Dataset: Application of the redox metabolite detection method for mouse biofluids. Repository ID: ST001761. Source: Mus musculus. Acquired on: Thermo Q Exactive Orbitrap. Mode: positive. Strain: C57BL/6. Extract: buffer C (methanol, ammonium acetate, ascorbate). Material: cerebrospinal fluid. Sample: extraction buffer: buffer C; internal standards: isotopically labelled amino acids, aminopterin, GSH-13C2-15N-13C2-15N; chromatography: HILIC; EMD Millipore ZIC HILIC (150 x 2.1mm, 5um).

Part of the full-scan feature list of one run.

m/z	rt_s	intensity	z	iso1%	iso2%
139.018	896	1.1e5	-	-	-
74.096	906	3.6e6	-	-	-
114.091	906	4.6e5	-	-	-
165.087	906	8.0e4	-	-	-
136.950	914	1.2e5	-	-	-
114.091	915	4.8e5	-	-	-
139.018	918	1.1e5	-	-	-
74.096	923	2.7e6	-	-	-
139.123	923	3.2e5	-	-	-
128.953	932	7.7e5	-	-	-
139.018	935	1.1e5	-	-	-
74.096	938	2.8e6	-	-	-
139.018	943	1.1e5	-	-	-
74.096	946	1.5e6	-	-	-
128.953	953	7.7e5	-	-	-
139.018	955	1.2e5	-	-	-
74.096	968	2.1e6	-	-	-
139.123	970	3.1e5	-	-	-
139.018	976	1.1e5	-	-	-
114.091	977	4.7e5	-	-	-
74.096	982	2.4e6	-	-	-
139.123	982	3.4e5	-	-	-
128.953	983	7.1e5	-	-	-
143.040	983	2.4e5	-	-	-
74.096	988	2.0e6	-	-	-
139.018	991	1.1e5	-	-	-
128.953	992	7.2e5	-	-	-
139.018	1007	9.9e4	-	-	-
114.091	1018	4.6e5	-	-	-
143.040	1023	2.6e5	-	-	-
139.018	1023	1.0e5	-	-	-
257.967	1029	8.2e4	-	-	-
128.953	1032	6.8e5	-	-	-
114.091	1041	4.6e5	-	-	-
139.123	1045	3.7e5	-	-	-
139.018	1050	8.9e4	-	-	-
114.091	1057	4.6e5	-	-	-
274.944	1060	1.2e5	-	-	-
197.017	1062	1.7e5	-	-	-
233.967	1062	1.0e5	-	-	-
351.937	1063	1.2e5	-	-	-
198.001	1069	2.1e5	-	-	-
128.953	1071	6.4e5	-	-	-
114.091	1071	4.7e5	-	-	-
274.994	1071	1.1e5	-	-	-
74.096	1074	1.9e6	-	-	-
139.123	1074	3.7e5	-	-	-
128.953	1077	6.5e5	-	-	-
374.903	1077	1.7e5	-	-	-
114.091	1078	4.6e5	-	-	-
139.018	1083	8.9e4	-	-	-
297.960	1086	1.2e5	-	-	-
120.024	1089	8.6e4	-	-	-
143.040	1090	3.2e5	-	-	-
128.953	1096	8.2e5	-	-	-
273.960	1096	1.2e5	-	-	-
128.953	1104	8.7e5	-	-	-
114.091	1104	4.8e5	-	-	-
74.096	1105	2.2e6	-	-	-
139.123	1107	4.4e5	-	-	-
339.264	1107	1.1e5	1	20	-
194.085	1107	9.8e4	-	-	-
128.953	1110	9.4e5	-	-	-
139.018	1112	7.9e4	-	-	-
219.983	1121	8.2e4	-	-	-
128.953	1128	1.3e6	-	-	-
114.091	1128	4.5e5	-	-	-
296.926	1134	1.9e5	-	-	-
74.096	1137	2.5e6	-	-	-
139.123	1137	3.9e5	-	-	-
128.953	1140	2.7e6	-	-	-
144.927	1140	1.5e5	-	-	-
362.897	1140	8.8e4	1	16	-
202.921	1142	2.4e5	-	-	-
218.949	1143	1.3e5	-	-	-
268.893	1143	1.2e5	-	-	-
186.944	1143	1.0e5	-	-	-
308.885	1145	1.3e5	-	-	-
242.914	1146	8.2e4	-	-	-
140.971	1148	1.8e5	-	-	-
484.895	1148	1.0e5	-	-	-
546.793	1148	8.6e4	-	-	-
414.849	1148	8.4e4	-	-	-
180.964	1149	1.9e5	-	-	-
374.857	1149	1.1e5	-	-	-
286.928	1151	1.0e5	-	-	-
128.953	1152	9.1e6	-	-	-
168.946	1158	1.6e6	-	-	-
136.062	1160	1.7e5	-	-	-
815.747	1163	8.1e4	-	-	-
764.737	1164	2.2e5	-	-	-
802.783	1166	1.1e5	-	-	-
605.792	1167	1.9e5	-	-	-
687.801	1167	1.1e5	-	-	-
833.784	1167	1.1e5	-	-	-
341.885	1167	9.9e4	-	-	-
592.828	1169	3.0e5	-	-	-
698.791	1169	2.5e5	-	-	-
804.757	1169	2.2e5	-	-	-
782.774	1169	2.0e5	-	-	-
738.811	1169	1.3e5	-	-	-
844.774	1169	1.3e5	-	-	-
855.765	1169	1.1e5	-	-	-
519.839	1169	1.1e5	-	-	-
906.775	1169	1.1e5	-	-	-
771.783	1169	1.0e5	-	-	-
866.756	1169	1.0e5	-	-	-
709.783	1169	1.0e5	-	-	-
711.755	1169	9.9e4	-	-	-
813.775	1169	9.9e4	-	-	-
435.854	1169	8.4e4	-	-	-
128.953	1170	2.7e7	-	-	-
486.838	1170	9.1e5	-	-	-
676.810	1170	2.8e5	1	12	-
570.846	1170	2.4e5	-	-	-
760.792	1170	1.7e5	-	-	-
499.828	1170	1.4e5	-	-	-
625.786	1170	1.4e5	-	-	-
822.792	1170	1.2e5	-	-	-
645.810	1170	1.1e5	-	-	-
612.837	1170	9.0e4	-	-	-
886.765	1170	8.6e4	-	-	-
539.846	1170	8.3e4	-	-	-
864.783	1170	7.8e4	-	-	-
870.701	1173	8.9e4	-	-	-
318.899	1176	8.0e5	1	5	-
466.841	1176	1.2e5	-	-	-
550.837	1176	1.0e5	-	-	-
128.953	1178	3.2e7	1	1	1
274.910	1178	5.3e6	-	-	-
380.874	1178	1.8e6	-	-	-
446.845	1178	1.5e6	1	7	3
424.864	1178	5.4e5	1	7	-
252.928	1178	4.9e5	-	-	-
614.810	1178	3.8e5	1	9	-
508.846	1178	3.3e5	-	-	-
157.083	1178	1.4e5	-	-	-
581.837	1178	1.3e5	-	-	-
707.810	1178	1.2e5	-	-	-
749.801	1178	1.0e5	1	16	-
548.865	1178	9.5e4	-	-	-
678.769	1178	8.5e4	-	-	-
234.917	1179	6.7e6	1	2	1
168.946	1179	3.3e6	1	1	-
340.881	1179	2.7e6	-	-	-
552.810	1179	1.0e6	1	7	5
128.948	1179	2.2e5	-	-	-
128.957	1179	2.1e5	-	-	-
420.866	1179	1.9e5	-	-	-
398.884	1179	1.4e5	-	-	-
623.828	1179	1.2e5	-	-	-
526.883	1179	1.2e5	-	-	-
634.819	1179	1.1e5	-	-	-
594.801	1179	1.1e5	-	-	-
824.766	1179	1.1e5	-	-	-
128.947	1179	1.0e5	-	-	-
380.899	1179	9.5e4	-	-	-
276.914	1179	8.7e4	-	-	-
208.938	1181	7.1e5	-	-	-
114.091	1181	5.8e5	-	-	-
402.882	1181	5.3e5	1	8	-
592.802	1181	3.9e5	-	-	-
314.902	1181	3.7e5	-	-	-
128.949	1181	2.4e5	-	-	-
654.828	1181	2.2e5	-	-	-
541.819	1181	2.2e5	-	-	-
667.793	1181	1.1e5	-	-	-
729.792	1181	1.1e5	-	-	-
213.146	1181	8.9e4	-	-	-
875.775	1181	8.8e4	-	-	-
932.703	1181	8.5e4	-	-	-
848.719	1181	8.1e4	-	-	-
128.992	1181	7.8e4	-	-	-
296.917	1182	4.3e5	-	-	-
464.882	1182	1.9e5	-	-	-
656.801	1182	1.4e5	-	-	-
665.819	1182	1.3e5	-	-	-
583.810	1182	1.2e5	-	-	-
632.846	1182	1.1e5	-	-	-
928.758	1182	1.0e5	-	-	-
696.819	1182	9.9e4	-	-	-
751.773	1182	9.0e4	-	-	-
716.828	1182	8.1e4	-	-	-
658.774	1184	5.5e5	-	-	-
636.792	1184	4.1e5	1	8	-
530.828	1184	3.9e5	1	6	-
358.892	1184	3.2e5	-	-	-
720.774	1184	2.9e5	-	-	-
826.738	1184	2.0e5	-	-	-
354.895	1184	1.6e5	-	-	-
742.756	1184	1.5e5	-	-	-
275.913	1184	1.4e5	-	-	-
561.828	1184	1.3e5	-	-	-
718.801	1184	1.2e5	-	-	-
603.819	1184	1.1e5	-	-	-
791.792	1184	1.0e5	-	-	-
381.877	1184	8.4e4	-	-	-
698.765	1185	1.6e5	-	-	-
486.864	1187	2.0e5	-	-	-
780.801	1187	1.0e5	-	-	-
